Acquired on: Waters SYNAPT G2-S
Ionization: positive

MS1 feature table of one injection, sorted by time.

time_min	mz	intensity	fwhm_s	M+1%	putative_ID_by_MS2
4.10	175.148	4.3e4	12	-
4.10	133.102	2.0e4	26	-
4.10	383.167	1.6e4	17	-
4.10	233.151	1.1e4	16	-
4.10	109.102	1.1e4	16	-
4.10	301.070	9.8e3	26	-
4.18	293.135	6.4e4	17	-
4.18	223.131	1.3e4	17	-
4.18	397.182	8.6e3	17	-
4.24	292.152	7.6e5	13	-
4.24	252.159	3.7e5	13	-	C14H22NO3+
4.24	177.127	1.0e5	13	-
4.24	149.133	3.8e4	17	-
4.24	135.117	3.7e4	17	-
4.24	372.237	3.0e4	12	-
4.24	153.128	2.9e4	29	-
4.24	195.138	2.3e4	17	-
4.24	308.147	1.8e4	13	-
4.24	263.126	1.3e4	17	-
4.24	159.117	1.1e4	17	-
4.24	219.137	1.0e4	17	-
4.24	247.132	8.7e3	17	-
4.24	234.150	7.6e3	21	-
4.33	255.065	8.3e5	14	-
4.33	257.080	9.4e4	17	-
4.33	210.110	8.3e4	14	-
4.33	137.096	1.5e4	17	-
4.33	297.166	1.4e4	17	-
4.33	267.120	1.3e4	29	-
4.33	323.182	1.2e4	14	-
4.33	165.091	1.2e4	17	-
4.33	373.182	1.0e4	24	-
4.33	459.218	7.5e3	33	-
4.33	265.104	7.4e3	17	-
4.33	262.111	7.4e3	33	-
4.39	249.146	1.1e5	17	-
4.39	411.161	1.5e4	17	-
4.39	261.111	1.0e4	12	-
4.39	243.101	9.7e3	29	-
4.39	449.176	9.3e3	14	-
4.47	397.182	7.1e5	12	17
4.47	291.156	4.3e4	16	-
4.47	265.141	2.1e4	16	-
4.47	419.167	2.0e4	16	-
4.47	387.197	1.9e4	24	-
4.47	233.153	7.7e3	16	-
4.47	277.141	7.6e3	16	-
4.53	349.124	4.8e4	17	-
4.53	285.075	8.7e3	12	-
4.59	106.066	3.2e4	12	-
4.59	457.202	1.4e4	16	29
4.59	371.166	1.4e4	21	-
4.67	223.094	6.1e4	17	12
4.67	249.146	3.2e4	17	24
4.67	165.091	2.8e4	13	-
4.67	245.076	2.3e4	25	-
4.67	239.059	1.7e4	22	-
4.67	290.136	1.6e4	21	-
4.67	411.197	1.1e4	16	-
4.67	295.187	1.1e4	37	-
4.73	374.252	6.5e4	21	-
4.73	385.182	2.1e4	17	-
4.81	399.161	6.4e4	17	-
4.81	280.151	3.2e4	17	-
4.81	308.146	2.3e4	17	-
4.81	240.159	2.0e4	22	-
4.81	223.130	1.3e4	17	-
4.81	267.119	1.2e4	17	-
4.81	165.128	1.0e4	13	-
4.81	147.117	9.8e3	17	-
4.81	415.192	9.6e3	21	-
4.81	268.154	7.5e3	25	-
4.81	167.107	7.3e3	13	-
4.87	407.166	2.4e4	29	23
4.87	207.099	2.1e4	13	-
4.95	229.122	1.0e4	16	-
5.01	251.162	8.8e4	12	11
5.07	234.149	4.5e4	12	-	C14H20NO2+
5.15	285.075	5.3e4	12	-
5.15	412.141	2.6e4	12	-
5.15	149.060	2.5e4	20	-
5.15	364.138	1.5e4	12	-
5.15	409.181	1.4e4	25	-
5.21	216.138	1.3e5	13	-
5.21	265.141	1.4e4	29	-
5.21	193.121	8.8e3	17	-
5.29	237.146	8.2e4	13	-
5.29	266.137	2.9e4	17	-
5.29	271.059	1.5e4	13	-	C15H11O5+
5.29	209.117	9.0e3	22	-
5.29	441.207	8.0e3	34	-
5.35	225.109	2.2e5	12	10
5.35	247.091	1.1e5	12	-
5.35	200.128	4.6e4	13	12
5.35	244.092	4.0e4	21	-
5.35	241.074	2.4e4	16	-
5.35	222.109	1.5e4	34	-
5.35	125.096	1.2e4	21	-
5.35	139.112	1.0e4	29	-
5.44	411.161	1.3e4	12	-
